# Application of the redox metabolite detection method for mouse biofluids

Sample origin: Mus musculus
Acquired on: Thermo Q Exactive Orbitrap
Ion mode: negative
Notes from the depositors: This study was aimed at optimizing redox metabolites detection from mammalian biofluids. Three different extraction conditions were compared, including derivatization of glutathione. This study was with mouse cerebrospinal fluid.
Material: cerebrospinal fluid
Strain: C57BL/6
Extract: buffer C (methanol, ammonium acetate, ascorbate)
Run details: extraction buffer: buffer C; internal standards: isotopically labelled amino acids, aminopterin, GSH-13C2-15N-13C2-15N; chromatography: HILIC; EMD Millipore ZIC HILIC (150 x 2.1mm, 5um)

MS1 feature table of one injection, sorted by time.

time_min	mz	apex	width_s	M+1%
8.32	359.024	5.5e4	14	-
8.32	313.018	7.8e4	8	-
8.32	198.986	4.1e4	12	-
8.32	220.147	4.0e4	8	-
8.32	96.985	3.6e4	35	-
8.32	116.960	3.6e4	39	-
8.32	93.019	2.7e4	9	-
8.32	257.240	2.0e4	11	-
8.32	326.966	2.0e4	5	-
8.32	380.065	1.9e4	2	-
8.34	306.985	8.2e4	3	-
8.34	257.982	3.8e4	3	-
8.35	134.046	4.5e4	27	-
8.35	125.900	4.2e4	15	-
8.35	162.013	2.7e4	11	-
8.35	341.013	2.5e4	9	-
8.35	225.186	2.5e4	24	-
8.35	223.134	2.4e4	11	-
8.35	212.075	2.2e4	6	-
8.35	149.995	1.9e4	6	-
8.35	223.077	1.9e4	9	-
8.38	122.033	2.9e4	12	-
8.38	160.025	2.9e4	14	-
8.38	100.988	2.8e4	6	-
8.38	168.013	2.6e4	35	-
8.38	185.013	2.5e4	15	-
8.38	258.921	2.3e4	6	-
8.38	111.045	2.1e4	11	-
8.38	127.015	1.9e4	6	-
8.38	185.007	1.8e4	11	-
8.40	198.954	4.1e4	23	-
8.40	140.978	4.0e4	27	-
8.40	201.113	2.3e4	11	-
8.40	153.092	2.1e4	17	-
8.40	262.153	1.8e4	18	-
8.43	319.031	7.7e4	21	-
8.43	122.968	4.9e4	26	-
8.43	169.087	3.4e4	30	-
8.43	140.966	2.4e4	8	-
8.45	373.063	1.8e4	22	-
8.45	307.048	1.1e5	3	-
8.45	332.063	5.6e4	3	-
8.45	363.038	5.4e4	6	-
8.45	188.939	4.6e4	24	-
8.45	272.944	4.1e4	4	-
8.45	302.052	4.0e4	4	-
8.45	279.053	4.0e4	3	-
8.45	270.946	3.4e4	3	-
8.45	93.019	2.5e4	8	-
8.45	362.054	2.5e4	4	-
8.45	112.040	1.9e4	20	-
8.45	131.071	1.9e4	30	-
8.48	146.025	5.1e4	45	-
8.48	124.040	3.0e4	27	-
8.48	348.058	2.8e4	12	-
8.48	159.103	2.2e4	12	-
8.48	320.063	1.8e4	3	-
8.48	290.088	1.8e4	9	-
8.50	206.950	3.5e4	26	-
8.50	235.121	3.1e4	42	-
8.50	121.041	2.8e4	17	-
8.50	133.066	2.2e4	26	-
8.50	163.113	2.2e4	27	-
8.50	228.009	2.1e4	11	-
8.50	212.018	1.8e4	11	-
8.50	153.031	1.8e4	11	-
8.50	258.945	1.8e4	11	-
8.53	96.977	8.8e4	11	-
8.53	156.943	5.3e4	30	-
8.53	192.973	4.7e4	26	-
8.53	162.960	2.8e4	20	-
8.53	123.056	2.6e4	36	-
8.53	223.077	2.1e4	15	-
8.53	144.002	2.0e4	15	-
8.53	304.989	1.9e4	11	-
8.55	152.981	1.0e5	32	-
8.55	305.052	6.3e4	15	-
8.55	363.038	5.2e4	5	-
8.55	380.064	4.5e4	3	-
8.55	334.047	3.8e4	5	-
8.55	252.994	3.5e4	11	-
8.55	74.994	3.1e4	36	-
8.55	249.025	2.8e4	12	-
8.55	166.015	2.6e4	18	-
8.55	212.003	2.3e4	9	-
8.55	356.056	2.1e4	5	-
8.55	381.049	2.0e4	5	-
8.55	102.028	1.9e4	11	-
8.55	141.056	1.8e4	12	-
8.57	335.043	1.7e5	5	-
8.58	257.982	1.7e5	3	-
8.58	172.958	1.2e5	36	-
8.58	307.048	6.6e4	3	-
8.58	332.063	5.8e4	3	-
8.58	213.002	5.8e4	29	-
8.58	114.020	5.6e4	36	-
8.58	298.944	4.8e4	4	-
8.58	302.052	4.4e4	5	-
8.58	364.991	4.0e4	4	-
8.58	272.944	3.7e4	3	-
8.58	149.010	2.8e4	36	-
8.58	151.001	2.5e4	21	-
8.58	100.004	2.2e4	20	-
8.58	94.977	2.2e4	6	-
8.58	211.134	2.1e4	30	-
8.58	223.997	2.1e4	6	-
8.58	293.052	1.9e4	14	-
8.58	231.051	1.9e4	6	-
8.58	149.995	1.8e4	8	-
8.60	384.051	3.6e4	18	-
8.60	92.022	5.3e4	151	-
8.60	228.932	3.2e4	21	-
8.60	164.981	3.1e4	20	-
8.60	88.040	2.8e4	32	-
8.60	277.057	2.2e4	16	-
8.60	361.008	2.1e4	15	-
8.60	234.984	2.0e4	11	-
8.60	123.009	1.9e4	14	-
8.60	155.035	1.8e4	6	-
8.62	348.030	2.0e4	20	-
8.63	96.977	9.0e4	8	-
8.63	149.097	3.3e4	32	-
8.63	222.915	2.8e4	18	-
8.63	221.182	2.5e4	8	-
8.63	330.081	2.4e4	11	-
8.63	127.040	2.4e4	20	-
8.63	387.019	2.2e4	27	-
8.63	341.012	1.9e4	5	-
8.65	187.022	6.8e4	14	-
8.65	283.030	6.8e4	17	-
8.65	127.004	5.1e4	5	-
8.65	224.083	3.5e4	11	-
8.65	149.046	3.2e4	18	-
8.65	282.033	1.9e4	17	-
8.65	361.058	1.9e4	3	-
8.67	279.053	9.1e4	3	-
8.67	380.064	6.1e4	3	-
8.67	309.102	4.3e4	14	-
8.67	362.054	4.2e4	3	-
8.67	351.074	3.6e4	5	-
8.67	294.994	2.6e4	33	-
8.67	409.044	2.4e4	3	-
8.67	408.060	2.2e4	5	-
8.68	379.069	1.7e5	12	-
8.68	169.992	1.4e5	12	-
8.68	302.052	1.4e5	3	-
8.68	332.063	1.4e5	3	22
8.68	195.051	1.3e5	17	-
8.68	127.999	1.3e5	29	-
8.68	347.026	1.3e5	21	-
8.68	367.106	1.1e5	11	22
8.68	363.038	1.1e5	5	-
8.68	259.985	1.0e5	3	-
8.68	334.047	9.4e4	3	-
8.68	152.989	8.8e4	6	-
8.68	461.131	8.3e4	12	-
8.68	426.938	8.1e4	3	-
8.68	323.079	7.1e4	5	-
8.68	364.992	5.7e4	5	-
8.68	330.047	5.5e4	4	-
8.68	353.073	5.4e4	15	-
8.68	380.047	4.9e4	15	-
8.68	416.948	4.6e4	4	-
8.68	260.993	4.4e4	5	-
8.68	381.049	4.0e4	3	-
8.68	153.017	3.9e4	14	-
8.68	390.049	3.9e4	3	-
8.68	270.946	3.9e4	5	-
8.68	232.925	3.4e4	5	-
8.68	366.110	3.3e4	9	-
8.68	435.079	3.3e4	12	-
8.68	306.052	3.2e4	3	-
8.68	483.113	3.1e4	11	-
8.68	239.140	3.0e4	5	-
8.68	203.020	3.0e4	12	-
8.68	379.050	2.6e4	12	-
8.68	397.080	2.3e4	9	-
8.68	349.078	2.3e4	12	-
8.68	234.158	2.3e4	30	-
8.68	300.036	2.2e4	3	-
8.68	259.977	2.2e4	3	-
8.68	298.943	2.1e4	3	-
8.68	631.178	2.0e4	9	-
8.68	164.057	1.9e4	24	-
8.68	304.068	1.8e4	9	-
8.70	401.058	5.9e4	15	15
8.70	357.068	7.3e4	11	23
8.70	103.999	3.6e4	14	-
8.70	130.999	3.4e4	29	-
8.70	134.047	3.2e4	18	-
8.70	188.020	3.2e4	15	-
8.70	88.012	2.2e4	24	-
8.70	223.134	2.2e4	17	-
8.70	245.007	2.0e4	8	-
8.70	653.160	1.8e4	11	-
8.72	353.090	1.1e5	9	-
8.73	118.051	1.1e5	15	-
8.73	333.047	5.9e4	14	-
8.73	236.005	4.1e4	18	-
8.73	269.014	3.1e4	12	-
